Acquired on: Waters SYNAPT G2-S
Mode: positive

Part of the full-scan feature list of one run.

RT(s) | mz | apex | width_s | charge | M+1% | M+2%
647 | 759.501 | 1.7e3 | 10 | 1 | 36 | 21
647 | 455.313 | 8.1e2 | 14 | 1 | 25 | -
647 | 759.222 | 7.4e2 | 24 | 1 | 77 | -
647 | 845.706 | 4.5e2 | 14 | - | - | -
647 | 495.349 | 4.4e2 | 16 | - | - | -
647 | 565.566 | 4.0e2 | 14 | - | - | -
647 | 813.599 | 3.6e2 | 22 | 1 | 73 | -
647 | 614.176 | 3.6e2 | 9 | - | - | -
647 | 780.704 | 3.5e2 | 30 | - | - | -
647 | 845.680 | 3.4e2 | 7 | - | - | -
647 | 834.747 | 3.4e2 | 17 | - | - | -
647 | 691.494 | 3.4e2 | 11 | - | - | -
647 | 849.769 | 3.1e2 | 18 | - | - | -
648 | 743.528 | 7.9e2 | 9 | 1 | 43 | -
648 | 583.404 | 4.6e2 | 51 | - | - | -
648 | 533.305 | 4.4e2 | 13 | - | - | -
648 | 721.545 | 3.8e2 | 9 | - | - | -
648 | 312.362 | 3.7e2 | 11 | - | - | -
648 | 228.203 | 3.3e2 | 11 | - | - | -
648 | 952.731 | 3.0e2 | 20 | - | - | -
649 | 715.474 | 2.0e3 | 9 | 1 | 37 | 16
649 | 699.501 | 1.4e3 | 7 | 1 | 35 | -
649 | 964.762 | 5.3e2 | 16 | 1 | 58 | -
649 | 696.550 | 4.1e2 | 4 | - | - | -
649 | 759.234 | 3.1e2 | 6 | - | - | -
649 | 898.754 | 3.0e2 | 10 | - | - | -
650 | 719.523 | 7.0e2 | 10 | - | - | -
650 | 587.546 | 5.5e2 | 9 | 1 | 44 | -
650 | 705.500 | 3.6e2 | 28 | 1 | 69 | -
650 | 729.563 | 3.5e2 | 16 | - | - | -
650 | 537.485 | 3.0e2 | 25 | - | - | -
651 | 846.704 | 4.2e2 | 38 | - | - | -
651 | 557.408 | 3.3e2 | 39 | - | - | -
651 | 829.677 | 3.0e2 | 10 | - | - | -
651 | 506.187 | 3.0e2 | 26 | - | - | -
651 | 733.508 | 3.0e2 | 12 | - | - | -
651 | 815.637 | 2.9e2 | 15 | - | - | -
653 | 671.448 | 1.1e3 | 5 | 1 | 46 | -
653 | 720.529 | 8.8e2 | 13 | - | - | -
653 | 716.471 | 5.4e2 | 6 | 1 | 59 | -
653 | 489.285 | 5.3e2 | 36 | - | - | -
653 | 745.538 | 5.2e2 | 4 | 1 | 26 | -
653 | 714.586 | 4.7e2 | 18 | - | - | -
653 | 661.469 | 4.4e2 | 5 | - | - | -
653 | 919.706 | 4.1e2 | 33 | - | - | -
653 | 689.491 | 3.7e2 | 7 | - | - | -
653 | 663.453 | 3.5e2 | 5 | - | - | -
653 | 788.583 | 3.2e2 | 16 | - | - | -
653 | 921.725 | 3.1e2 | 18 | - | - | -
654 | 694.545 | 4.4e3 | 10 | 1 | 48 | 12
654 | 655.471 | 1.4e3 | 6 | 1 | 45 | -
654 | 682.513 | 6.7e2 | 19 | - | - | -
654 | 782.720 | 4.4e2 | 31 | - | - | -
654 | 703.552 | 4.4e2 | 16 | - | - | -
654 | 857.694 | 4.3e2 | 49 | - | - | -
654 | 677.520 | 3.9e2 | 13 | - | - | -
654 | 603.530 | 3.9e2 | 15 | - | - | -
654 | 363.310 | 3.8e2 | 31 | - | - | -
654 | 699.510 | 3.4e2 | 6 | - | - | -
654 | 872.718 | 3.3e2 | 65 | - | - | -
654 | 815.658 | 3.2e2 | 11 | - | - | -
655 | 884.663 | 9.3e2 | 4 | - | - | -
655 | 677.437 | 6.8e2 | 5 | 1 | 62 | -
655 | 522.473 | 6.6e2 | 5 | 1 | 51 | -
655 | 895.710 | 4.3e2 | 22 | - | - | -
655 | 813.691 | 3.4e2 | 9 | - | - | -
655 | 914.683 | 3.0e2 | 13 | - | - | -
656 | 494.565 | 2.5e3 | 6 | 1 | 29 | -
656 | 650.519 | 1.2e3 | 12 | 1 | 32 | 22
656 | 124.088 | 8.0e2 | 7 | - | - | -
656 | 462.290 | 5.3e2 | 88 | - | - | -
656 | 823.751 | 4.7e2 | 6 | - | - | -
656 | 173.079 | 4.2e2 | 21 | - | - | -
656 | 733.537 | 4.0e2 | 18 | - | - | -
656 | 776.543 | 3.9e2 | 10 | - | - | -
656 | 240.232 | 3.9e2 | 16 | - | - | -
656 | 103.956 | 3.4e2 | 82 | - | - | -
656 | 561.361 | 3.4e2 | 39 | - | - | -
657 | 413.265 | 7.9e2 | 11 | - | - | -
657 | 712.605 | 3.8e2 | 23 | - | - | -
657 | 715.585 | 3.0e2 | 10 | - | - | -
658 | 671.453 | 8.5e2 | 6 | - | - | -
658 | 719.523 | 7.8e2 | 34 | - | - | -
658 | 794.721 | 5.7e2 | 20 | - | - | -
658 | 516.426 | 4.8e2 | 23 | - | - | -
658 | 431.350 | 3.8e2 | 8 | - | - | -
658 | 919.720 | 3.7e2 | 11 | - | - | -
658 | 698.600 | 3.5e2 | 10 | - | - | -
658 | 841.719 | 3.2e2 | 8 | 1 | 65 | -
659 | 840.640 | 1.8e3 | 5 | - | - | -
659 | 761.567 | 5.4e2 | 15 | - | - | -
659 | 848.765 | 4.2e2 | 9 | - | - | -
659 | 836.773 | 3.5e2 | 17 | - | - | -
659 | 368.424 | 3.5e2 | 13 | - | - | -
659 | 768.715 | 3.1e2 | 13 | - | - | -
659 | 900.803 | 3.0e2 | 21 | - | - | -
660 | 655.477 | 1.0e3 | 12 | - | - | -
660 | 719.516 | 8.8e2 | 17 | - | - | -
660 | 611.447 | 6.2e2 | 6 | - | - | -
661 | 664.509 | 2.1e3 | 11 | 2 | 86 | -
661 | 841.661 | 5.5e2 | 13 | - | - | -
661 | 827.632 | 5.0e2 | 10 | - | - | -
661 | 611.453 | 4.5e2 | 10 | - | - | -
661 | 843.698 | 3.4e2 | 19 | - | - | -
661 | 885.728 | 3.2e2 | 22 | - | - | -
661 | 847.755 | 3.0e2 | 9 | - | - | -
661 | 795.724 | 3.0e2 | 15 | - | - | -
663 | 537.354 | 1.7e3 | 63 | - | - | -
663 | 227.201 | 1.3e3 | 30 | - | - | -
663 | 824.767 | 8.1e2 | 36 | 1 | 67 | -
663 | 845.697 | 7.3e2 | 18 | 1 | 65 | -
663 | 445.264 | 6.9e2 | 34 | - | - | -
663 | 850.781 | 5.8e2 | 16 | - | - | -
663 | 871.718 | 5.5e2 | 12 | - | - | -
663 | 566.388 | 5.3e2 | 8 | - | - | -
663 | 537.489 | 5.3e2 | 13 | - | - | -
663 | 577.330 | 5.2e2 | 12 | - | - | -
663 | 811.761 | 5.1e2 | 6 | - | - | -
663 | 797.736 | 4.8e2 | 13 | - | - | -
663 | 627.424 | 4.7e2 | 10 | - | - | -
663 | 393.298 | 4.3e2 | 7 | - | - | -
663 | 365.135 | 4.3e2 | 85 | - | - | -
663 | 799.677 | 4.2e2 | 13 | - | - | -
663 | 549.487 | 3.9e2 | 16 | - | - | -
663 | 868.630 | 3.4e2 | 14 | - | - | -
663 | 691.497 | 3.2e2 | 9 | - | - | -
663 | 747.557 | 3.2e2 | 12 | - | - | -
663 | 639.487 | 3.2e2 | 20 | - | - | -
663 | 577.516 | 3.2e2 | 15 | - | - | -
663 | 801.683 | 3.0e2 | 5 | - | - | -
663 | 383.315 | 2.9e2 | 22 | - | - | -
663 | 958.699 | 2.9e2 | 16 | - | - | -
663 | 351.099 | 2.9e2 | 12 | - | - | -
664 | 797.614 | 1.1e3 | 7 | - | - | -
664 | 665.509 | 8.5e2 | 9 | - | - | -
664 | 857.708 | 3.8e2 | 16 | - | - | -
664 | 817.673 | 3.8e2 | 11 | - | - | -
664 | 354.286 | 3.7e2 | 76 | - | - | -
664 | 787.615 | 3.5e2 | 9 | - | - | -
664 | 827.707 | 3.4e2 | 21 | 1 | 76 | -
664 | 550.417 | 3.0e2 | 12 | - | - | -
665 | 796.615 | 2.4e3 | 4 | 1 | 16 | -
665 | 829.668 | 5.5e2 | 19 | - | - | -
665 | 462.294 | 5.1e2 | 7 | - | - | -
665 | 698.590 | 4.6e2 | 19 | - | - | -
665 | 703.543 | 4.6e2 | 22 | - | - | -
665 | 816.653 | 4.1e2 | 23 | - | - | -
665 | 841.670 | 3.8e2 | 13 | - | - | -
665 | 860.719 | 3.5e2 | 17 | - | - | -
666 | 413.268 | 1.2e3 | 10 | 1 | 20 | -
666 | 796.736 | 7.1e2 | 26 | - | - | -
666 | 829.659 | 4.6e2 | 15 | - | - | -
666 | 815.661 | 4.5e2 | 7 | - | - | -
666 | 801.633 | 3.6e2 | 15 | - | - | -
666 | 312.362 | 3.3e2 | 25 | - | - | -
666 | 839.660 | 3.2e2 | 16 | - | - | -
666 | 691.485 | 3.1e2 | 19 | - | - | -
666 | 746.541 | 3.1e2 | 11 | - | - | -
667 | 485.302 | 3.2e3 | 15 | 1 | 32 | -
667 | 469.329 | 2.8e3 | 19 | 1 | 40 | -
667 | 357.211 | 7.3e2 | 49 | - | - | -
667 | 822.752 | 5.5e2 | 25 | - | - | -
667 | 832.687 | 5.4e2 | 5 | - | - | -
667 | 447.347 | 4.7e2 | 12 | - | - | -
667 | 606.479 | 3.4e2 | 14 | - | - | -
667 | 915.670 | 3.3e2 | 13 | - | - | -
668 | 726.534 | 6.6e2 | 11 | - | - | -
668 | 733.541 | 4.3e2 | 11 | - | - | -
668 | 283.262 | 4.1e2 | 19 | - | - | -
668 | 850.773 | 3.6e2 | 11 | - | - | -
668 | 790.643 | 3.3e2 | 21 | - | - | -
668 | 323.058 | 3.2e2 | 9 | - | - | -
668 | 672.537 | 3.0e2 | 8 | - | - | -
668 | 656.501 | 2.9e2 | 10 | - | - | -
669 | 856.735 | 3.0e2 | 9 | - | - | -
669 | 601.443 | 3.0e2 | 10 | - | - | -
669 | 871.742 | 3.0e2 | 18 | - | - | -
670 | 640.587 | 5.5e3 | 5 | 1 | 42 | 11
670 | 752.588 | 2.4e3 | 4 | - | - | -
670 | 691.491 | 5.3e2 | 12 | - | - | -
670 | 215.126 | 4.4e2 | 25 | - | - | -
670 | 638.395 | 3.0e2 | 26 | - | - | -
671 | 430.389 | 4.0e2 | 34 | - | - | -
671 | 868.643 | 3.9e2 | 6 | - | - | -
671 | 487.302 | 3.3e2 | 12 | - | - | -
671 | 747.542 | 3.2e2 | 19 | - | - | -
671 | 377.326 | 3.0e2 | 16 | - | - | -
672 | 1034.810 | 3.9e2 | 11 | - | - | -
672 | 808.727 | 3.3e2 | 8 | - | - | -
672 | 675.512 | 3.2e2 | 20 | - | - | -
672 | 841.724 | 3.1e2 | 24 | - | - | -
673 | 626.659 | 3.2e3 | 11 | 1 | 45 | 12
673 | 666.601 | 8.5e2 | 11 | - | - | -
673 | 522.597 | 5.2e2 | 28 | - | - | -
673 | 537.536 | 3.6e2 | 11 | - | - | -
673 | 846.709 | 3.0e2 | 13 | - | - | -
674 | 559.517 | 4.7e2 | 6 | - | - | -
674 | 537.394 | 3.9e2 | 7 | - | - | -
674 | 817.656 | 3.8e2 | 7 | - | - | -
674 | 843.738 | 2.9e2 | 18 | - | - | -
